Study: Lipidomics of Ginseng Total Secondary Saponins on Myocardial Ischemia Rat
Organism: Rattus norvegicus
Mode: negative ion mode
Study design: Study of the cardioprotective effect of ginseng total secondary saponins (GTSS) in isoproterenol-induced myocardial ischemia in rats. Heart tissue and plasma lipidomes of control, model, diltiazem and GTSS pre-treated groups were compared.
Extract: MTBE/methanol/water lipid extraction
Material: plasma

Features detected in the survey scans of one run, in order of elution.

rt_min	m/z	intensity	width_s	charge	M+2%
13.19	874.595	1.8e3	7	-	-
13.21	928.625	6.7e3	3	-	-
13.21	850.610	4.1e3	3	-	-
13.25	875.598	5.4e3	19	1	-
13.25	429.331	1.9e3	7	-	-
13.26	858.088	4.2e3	5	3	-
13.26	857.982	4.0e3	7	3	-
13.26	857.267	4.0e3	6	1	-
13.26	857.281	3.7e3	6	-	-
13.26	859.000	3.1e3	6	-	-
13.26	858.372	3.0e3	7	2	-
13.26	857.176	2.9e3	7	-	-
13.26	858.979	2.4e3	8	2	-
13.26	859.016	2.0e3	7	-	-
13.28	857.883	7.3e3	7	2	-
13.28	901.702	6.7e3	7	-	-
13.28	857.967	6.5e3	7	2	-
13.28	870.667	6.1e3	10	-	-
13.28	857.941	5.9e3	6	2	-
13.28	857.919	5.7e3	8	2	-
13.28	857.426	5.3e3	7	3	-
13.28	857.952	5.2e3	8	2	-
13.28	858.078	5.1e3	5	3	-
13.28	857.400	5.0e3	7	2	-
13.28	858.495	5.0e3	6	3	-
13.28	857.991	4.9e3	7	3	-
13.28	857.389	4.9e3	6	2	-
13.28	857.343	4.8e3	5	1	-
13.28	858.132	4.7e3	4	3	-
13.28	857.930	4.7e3	9	2	-
13.28	858.037	4.6e3	8	2	-
13.28	859.651	4.3e3	7	-	-
13.28	858.904	3.9e3	4	2	-
13.28	858.275	3.8e3	6	-	-
13.28	858.192	3.6e3	6	3	-
13.28	857.298	3.4e3	6	-	-
13.28	858.214	3.3e3	9	3	-
13.28	858.181	3.3e3	5	3	-
13.28	858.239	3.2e3	6	3	-
13.28	857.210	3.1e3	9	-	-
13.28	858.944	3.0e3	8	-	-
13.28	857.066	2.8e3	6	3	-
13.28	857.164	2.7e3	5	-	-
13.28	859.066	2.5e3	8	3	-
13.28	856.766	2.3e3	6	3	-
13.28	858.250	2.3e3	6	-	-
13.28	859.041	2.1e3	6	2	-
13.28	713.442	1.9e3	34	-	-
13.28	856.987	1.4e3	9	-	-
13.30	917.629	6.2e3	11	-	-
13.30	730.576	5.1e3	7	-	-
13.30	858.065	5.1e3	6	3	-
13.30	858.361	4.8e3	5	2	-
13.30	857.319	4.5e3	7	-	-
13.30	863.687	4.3e3	7	1	-
13.30	858.815	4.3e3	9	2	-
13.30	857.334	4.3e3	7	-	-
13.30	858.142	4.0e3	6	3	-
13.30	858.123	3.8e3	9	3	-
13.30	858.931	3.6e3	6	-	-
13.30	858.288	3.6e3	6	2	-
13.30	610.419	3.5e3	9	-	-
13.30	857.196	3.5e3	6	3	-
13.30	857.122	3.5e3	4	3	-
13.30	857.257	3.5e3	7	1	-
13.30	857.357	3.4e3	7	-	-
13.30	858.887	3.4e3	8	-	-
13.30	857.380	3.1e3	9	-	-
13.30	857.227	2.8e3	8	-	-
13.30	857.031	2.8e3	7	3	-
13.30	832.592	2.7e3	12	-	-
13.30	856.963	2.4e3	8	3	-
13.31	762.514	4.9e3	9	-	-
13.31	915.617	4.1e3	7	-	-
13.31	858.407	3.5e3	9	2	-
13.31	678.502	3.2e3	8	-	-
13.31	838.593	3.1e3	6	-	-
13.31	832.723	2.9e3	4	-	-
13.31	832.765	2.2e3	5	-	-
13.33	925.638	6.8e3	10	-	-
13.33	889.618	6.0e3	8	-	-
13.33	928.672	5.2e3	9	-	-
13.33	713.456	1.4e3	19	-	-
13.35	462.831	3.1e3	5	-	-
13.35	437.332	1.7e3	4	-	-
13.36	942.657	6.8e3	6	-	-
13.36	894.623	5.8e3	7	-	-
13.36	769.623	5.7e3	4	-	-
13.36	844.644	5.2e3	7	-	-
13.36	664.589	5.1e3	4	-	-
13.36	1009.626	3.3e3	7	-	-
13.36	423.823	2.4e3	11	-	-
13.36	951.677	2.3e3	5	-	-
13.38	782.608	5.4e3	4	-	-
13.38	782.653	4.8e3	5	-	-
13.38	818.629	3.0e3	4	-	-
13.38	896.645	2.4e3	7	-	-
13.40	849.666	4.2e3	3	-	-
13.40	928.685	4.0e3	3	-	-
13.40	850.561	3.4e3	7	-	-
13.40	717.478	3.2e3	17	-	-
13.40	876.687	3.1e3	4	-	-
13.40	429.846	2.7e3	14	-	-
13.42	870.549	1.9e3	6	-	-
13.42	856.610	1.9e3	16	-	-
13.43	888.683	4.9e3	9	-	-
13.43	894.607	2.3e3	9	-	-
13.43	966.661	1.8e3	12	-	-
13.45	435.845	4.3e3	6	-	-
13.45	456.832	4.2e3	5	-	-
13.45	846.769	3.6e3	6	-	-
13.45	826.536	2.5e3	15	-	-
13.45	846.515	2.3e3	6	-	-
13.45	845.345	1.7e3	6	-	-
13.45	846.002	1.7e3	5	-	-
13.47	844.689	5.1e3	4	-	-
13.47	601.394	4.2e3	38	-	-
13.47	664.625	4.1e3	6	-	-
13.47	846.706	4.0e3	6	-	-
13.47	997.625	3.6e3	7	-	-
13.47	845.896	2.9e3	6	-	-
13.47	845.413	2.7e3	6	3	-
13.47	846.786	2.7e3	5	-	-
13.47	845.421	2.4e3	6	-	-
13.47	846.805	2.2e3	6	-	-
13.47	845.327	2.0e3	5	-	-
13.47	847.027	1.9e3	9	-	-
13.47	846.073	1.9e3	5	2	-
13.47	845.405	1.8e3	5	2	-
13.47	845.336	1.7e3	4	-	-
13.47	845.265	1.5e3	4	-	-
13.47	905.578	1.3e3	6	-	-
13.47	845.162	1.3e3	6	-	-
13.47	846.977	1.1e3	4	-	-
13.49	791.491	7.2e3	10	1	-
13.49	889.702	4.8e3	6	-	-
13.49	700.602	4.4e3	5	-	-
13.49	846.830	3.1e3	5	-	-
13.49	919.607	3.0e3	5	-	-
13.49	838.594	2.9e3	7	-	-
13.49	830.562	2.5e3	11	-	-
13.49	852.577	2.4e3	14	-	-
13.49	846.943	1.9e3	4	-	-
13.49	846.917	1.8e3	7	-	-
13.50	893.605	5.2e3	10	-	-
13.50	971.623	3.9e3	10	-	-
13.50	952.675	2.3e3	7	-	-
13.52	828.694	7.1e3	4	-	-
13.52	942.688	4.9e3	3	-	-
13.52	920.626	3.7e3	7	-	-
13.52	855.660	3.1e3	17	-	-
13.52	895.601	3.1e3	9	-	-
13.52	915.638	1.6e3	5	-	-
13.54	832.645	5.8e3	4	-	-
13.54	796.668	5.0e3	4	-	-
13.54	862.651	4.1e3	6	-	-
13.54	593.355	3.8e3	15	-	-
13.54	910.662	3.5e3	4	-	-
13.54	844.562	1.9e3	12	-	-
13.56	828.570	3.9e3	30	-	-
13.56	856.596	2.0e3	6	-	-
13.59	940.702	4.5e3	6	-	-
13.59	568.362	2.2e3	8	-	-
13.61	920.650	4.0e3	11	-	-
13.61	953.695	3.5e3	9	-	-
13.61	859.188	2.5e3	6	-	-
13.61	860.949	1.6e3	5	3	-
13.63	859.303	3.6e3	6	1	-
13.63	860.091	3.1e3	5	1	-
13.63	859.013	2.0e3	10	3	-
13.63	859.249	1.9e3	8	-	-
13.63	858.869	1.7e3	5	3	-
13.65	860.608	7.3e3	6	1	-
13.65	860.786	6.4e3	7	1	-
13.65	860.590	6.3e3	7	1	-
13.65	762.514	6.3e3	6	-	-
13.65	860.831	5.2e3	6	-	-
13.65	859.396	5.2e3	5	2	-
13.65	860.849	5.1e3	6	-	-
13.65	859.383	5.0e3	8	2	-
13.65	860.075	4.8e3	5	2	-
13.65	860.904	4.3e3	6	-	-
13.65	859.431	4.2e3	9	2	-
13.65	859.926	4.0e3	7	1	-
13.65	860.037	4.0e3	7	2	-
13.65	859.109	3.8e3	4	3	-
13.65	859.080	3.6e3	8	3	-
13.65	860.504	3.6e3	5	3	-
13.65	859.337	3.4e3	6	1	-
13.65	859.981	3.4e3	8	2	-
13.65	860.330	2.9e3	6	2	-
13.65	860.895	2.8e3	8	-	-
13.65	859.038	2.7e3	5	3	-
13.65	860.048	2.5e3	6	3	-
13.65	858.895	2.5e3	8	3	-
13.65	860.299	2.5e3	5	2	-
13.65	861.013	2.4e3	8	-	-
13.65	859.222	2.4e3	5	-	-
13.65	860.370	2.3e3	5	2	-
13.65	859.280	2.3e3	7	-	-
13.65	859.152	2.3e3	6	3	-
13.65	856.661	2.2e3	16	-	-
13.65	860.112	2.1e3	7	3	-
13.65	860.254	2.0e3	6	3	-
13.65	859.137	2.0e3	7	3	-
13.65	859.125	2.0e3	5	3	-
13.66	903.717	6.4e3	9	-	-
13.66	860.026	4.4e3	6	2	-
13.66	859.991	4.1e3	6	1	-
13.66	859.961	3.9e3	8	2	-
13.66	860.007	3.6e3	8	2	-
13.66	860.976	3.6e3	9	-	-
13.66	860.913	3.2e3	7	-	-
13.66	860.017	3.1e3	7	3	-
13.66	859.321	3.1e3	7	1	-
13.66	860.931	2.9e3	7	-	-
13.66	860.269	2.9e3	5	3	-
13.66	860.958	2.9e3	7	3	-
13.66	861.054	2.6e3	5	2	-
13.66	860.063	2.6e3	7	3	-
13.66	859.291	2.5e3	7	-	-
13.66	861.022	2.4e3	6	-	-
13.66	860.986	2.3e3	7	-	-
13.66	859.311	1.8e3	8	-	-
13.68	859.408	3.7e3	10	2	-
13.68	861.120	2.1e3	6	2	-
13.69	791.491	6.5e3	10	-	-
13.69	705.615	4.7e3	3	-	-
13.69	1011.641	4.7e3	5	-	-
13.69	682.636	3.8e3	6	-	-
13.69	860.174	2.3e3	6	3	-
13.69	859.258	2.2e3	8	-	-
13.69	859.175	2.2e3	7	-	-
13.71	985.639	5.0e3	7	-	-
13.71	904.574	2.2e3	5	-	-
13.71	830.564	1.9e3	36	-	-
13.73	907.622	6.2e3	7	1	-
13.73	934.641	5.3e3	6	1	-
13.73	713.451	1.5e3	15	-	-
13.77	771.639	4.6e3	4	-	-
13.78	668.620	4.0e3	5	-	-
13.78	747.567	2.9e3	30	-	-
13.78	848.674	2.5e3	9	-	-
13.78	437.362	1.4e3	4	-	-
13.78	713.441	1.4e3	11	-	-
13.80	912.719	6.0e3	7	1	-
13.80	957.669	5.5e3	8	1	-
13.80	958.689	5.5e3	7	-	-
13.80	984.745	5.0e3	5	1	-
13.80	813.687	4.7e3	8	-	-
13.80	921.638	4.4e3	8	-	-
13.80	901.711	1.6e3	10	-	-
13.80	874.740	1.5e3	7	-	-
13.80	917.735	1.1e3	4	-	-
13.82	780.635	7.3e3	7	1	-
13.82	751.658	5.5e3	5	-	-
13.82	948.658	4.8e3	7	-	-
13.82	738.662	4.7e3	5	-	-
13.82	999.655	4.3e3	5	-	-
13.82	1010.762	3.4e3	5	-	-
13.82	925.661	1.4e3	8	-	-
13.82	873.930	1.2e3	4	-	-
13.82	826.537	9.0e2	7	-	-
13.84	696.608	2.5e3	4	-	-
13.86	748.609	6.4e3	5	-	-
13.86	719.631	4.3e3	3	1	-
13.87	966.719	3.5e3	4	-	-
13.87	568.363	1.9e3	12	-	-
13.89	890.684	6.1e3	5	-	-
13.89	855.662	1.7e3	39	-	-
13.91	916.703	6.2e3	8	1	-
13.91	831.596	4.2e3	34	-	-
13.91	784.624	3.2e3	4	-	-
13.91	804.579	3.2e3	31	1	-
13.91	879.598	2.1e3	20	-	-
13.91	828.582	1.7e3	25	-	-
13.91	852.578	1.6e3	7	-	-
13.91	939.699	9.4e2	5	-	-
13.93	855.581	1.2e3	8	-	-
13.93	628.413	1.1e3	4	-	-
13.93	923.584	1.0e3	10	-	-
13.95	874.565	8.8e2	12	-	-
13.97	682.636	4.9e3	7	-	-
13.97	786.640	4.4e3	8	1	-
13.97	742.500	3.6e3	35	-	-
13.98	851.567	2.6e3	14	-	-
13.98	680.658	2.5e3	5	-	-
13.98	856.597	1.7e3	8	-	-
14.00	716.634	4.4e3	7	1	-
14.00	743.652	2.6e3	7	-	-
14.02	877.696	5.2e3	7	1	-
14.02	898.581	2.2e3	22	-	-
14.04	986.762	7.1e3	8	1	-
14.04	710.623	3.9e3	4	-	-
14.04	695.673	1.5e3	4	-	-
14.06	738.663	3.8e3	7	-	-
14.06	942.816	3.7e3	5	1	-
14.06	695.621	2.3e3	5	-	-
14.08	922.582	1.8e3	36	-	-
14.08	695.756	1.0e3	8	-	-
14.09	698.418	1.8e3	14	-	-
14.09	648.619	1.6e3	7	-	-
14.13	1012.778	5.5e3	8	1	-
14.18	686.623	2.8e3	7	-	-
14.18	941.641	2.0e3	19	-	-
14.24	662.646	5.1e3	7	-	-
14.24	760.514	1.4e3	13	-	-
14.26	831.662	1.5e3	14	-	-
14.37	713.457	1.5e3	12	-	-
14.39	1014.794	3.0e3	14	-	-
14.42	852.579	2.0e3	8	-	-
14.44	850.562	3.5e3	44	-	-
14.44	836.564	9.3e2	8	-	-
14.48	712.639	4.8e3	7	-	-
14.48	871.584	1.0e3	11	-	-
14.49	894.549	2.3e3	36	-	-
14.51	760.515	1.1e3	14	-	-
14.53	858.713	2.8e3	7	-	-
14.53	964.777	2.4e3	8	-	-
14.53	940.648	2.1e3	12	-	-
14.57	895.553	1.1e3	4	-	-
14.59	961.708	2.0e3	4	-	-
14.59	828.580	1.7e3	16	-	-
14.59	830.563	1.4e3	7	-	-
14.59	724.685	1.1e3	4	-	-
14.60	904.576	3.4e3	24	-	-
14.60	844.564	1.7e3	20	1	-
14.60	713.456	1.1e3	19	-	-
14.62	852.579	2.5e3	7	-	-
14.64	805.581	2.2e3	16	-	-
14.64	836.567	1.2e3	5	-	-
14.66	898.581	1.9e3	32	-	-
14.66	879.598	1.8e3	9	-	-
14.66	610.419	1.6e3	22	-	-
14.68	985.799	4.0e3	7	1	-
14.68	1011.815	3.1e3	9	-	-
14.68	988.728	2.2e3	11	-	-
14.68	820.566	1.6e3	19	-	-
14.73	858.713	3.4e3	5	-	-
14.73	922.582	2.0e3	24	-	-
14.73	790.582	1.8e3	15	-	-
14.77	1016.808	4.2e3	9	1	-
14.77	791.492	1.4e3	12	-	-
14.79	833.647	3.6e3	5	-	-
14.80	870.550	1.4e3	11	-	-
14.84	792.533	1.7e3	27	-	-
14.86	845.567	2.0e3	9	-	-
14.90	964.727	7.3e3	9	1	-
14.90	990.743	3.3e3	7	-	-
14.90	940.709	2.5e3	8	-	-
14.90	855.661	1.6e3	26	-	-
14.91	947.736	5.6e3	8	1	-
14.91	963.724	3.7e3	10	-	-
14.91	790.583	1.5e3	12	-	-
14.95	747.567	2.7e3	52	-	-
14.95	887.691	1.7e3	8	-	-
14.95	836.568	1.7e3	13	-	-
14.97	897.720	2.7e3	7	-	-
15.04	949.753	4.4e3	5	-	-
15.08	923.737	5.3e3	5	-	-
15.08	856.597	1.7e3	15	-	-
15.10	845.676	1.9e3	21	-	-
15.11	940.727	7.2e3	10	1	-
15.11	913.708	6.7e3	9	1	-
15.11	677.498	4.5e3	50	-	-
15.13	904.577	2.3e3	10	-	-
15.15	851.565	1.8e3	43	-	-
15.17	1013.830	6.9e3	9	1	-
15.17	894.549	2.1e3	11	-	-
15.17	568.363	1.7e3	20	-	-
15.21	740.493	5.9e3	9	1	-
15.21	828.555	5.1e3	10	1	-
15.21	853.579	4.3e3	13	-	-
15.21	939.644	3.4e3	12	1	-
15.21	792.532	1.5e3	8	-	-
15.22	600.391	2.4e3	8	-	-
15.24	610.420	1.9e3	26	-	-
15.26	849.665	1.6e3	5	-	-
15.26	819.550	1.2e3	7	-	-
15.28	966.743	3.6e3	9	1	-
15.28	836.568	1.4e3	32	-	-
15.31	949.753	4.5e3	8	1	-
15.33	889.707	6.1e3	8	1	-
15.33	678.501	2.0e3	28	-	-
15.35	916.727	5.4e3	7	-	-
15.37	950.677	4.1e3	55	-	-
15.39	915.724	2.3e3	5	-	-
15.41	886.554	2.7e3	13	-	-
15.41	898.581	2.2e3	9	-	-
15.44	976.837	3.3e3	9	1	-
15.44	791.491	2.2e3	15	-	-
15.44	792.534	1.3e3	8	-	-
15.48	941.740	3.4e3	14	1	-
15.48	968.758	1.7e3	12	-	-
15.62	851.563	1.2e3	8	-	-
15.66	894.549	2.2e3	19	-	-
15.66	1119.908	1.8e3	13	-	-
15.68	976.837	7.3e3	9	1	-
15.68	600.391	6.3e3	13	-	-
15.68	602.388	2.0e3	8	-	-
